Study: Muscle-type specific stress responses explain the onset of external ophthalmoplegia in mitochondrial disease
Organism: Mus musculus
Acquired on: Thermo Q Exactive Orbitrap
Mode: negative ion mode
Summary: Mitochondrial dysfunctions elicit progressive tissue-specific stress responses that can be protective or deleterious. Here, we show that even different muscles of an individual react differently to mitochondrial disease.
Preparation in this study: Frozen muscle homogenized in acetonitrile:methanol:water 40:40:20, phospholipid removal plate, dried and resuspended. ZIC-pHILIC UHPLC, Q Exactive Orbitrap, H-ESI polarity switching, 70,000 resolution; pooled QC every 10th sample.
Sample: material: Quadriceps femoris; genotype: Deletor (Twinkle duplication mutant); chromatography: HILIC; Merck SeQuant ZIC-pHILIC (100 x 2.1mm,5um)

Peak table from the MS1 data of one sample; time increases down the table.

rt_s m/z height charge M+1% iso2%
12 60.981 7.0e6 - - -
13 114.056 3.0e5 - - -
15 347.886 3.6e5 - - -
15 75.009 2.8e5 - - -
16 121.030 4.7e5 - - -
16 440.860 2.5e5 - - -
20 61.005 6.2e6 - - -
20 59.025 2.3e5 - - -
22 61.006 8.3e6 - - -
27 60.010 1.8e6 - - -
28 61.005 4.7e6 - - -
28 96.970 2.2e5 - - -
29 103.015 2.3e5 - - -
31 347.886 3.4e5 - - -
33 56.996 3.8e6 - - -
34 116.072 3.9e5 - - -
34 237.125 3.5e5 - - -
35 59.997 4.8e5 - - -
38 75.009 3.4e5 - - -
39 60.022 3.4e5 - - -
41 61.005 7.2e6 - - -
41 129.056 3.3e5 - - -
42 56.996 4.1e6 - - -
42 60.989 1.7e6 - - -
42 87.045 2.5e5 - - -
44 163.061 2.6e5 - - -
45 135.066 3.3e5 - - -
45 59.025 3.2e5 - - -
46 256.236 3.7e5 - - -
53 56.996 4.3e6 - - -
53 60.990 2.1e6 - - -
53 59.997 4.1e5 - - -
54 61.006 4.7e6 - - -
55 96.970 2.4e5 - - -
58 60.022 4.0e5 - - -
63 59.014 2.9e6 - - -
64 61.005 5.8e6 - - -
64 61.006 1.6e6 - - -
67 56.996 4.6e6 - - -
70 122.968 4.8e6 - - -
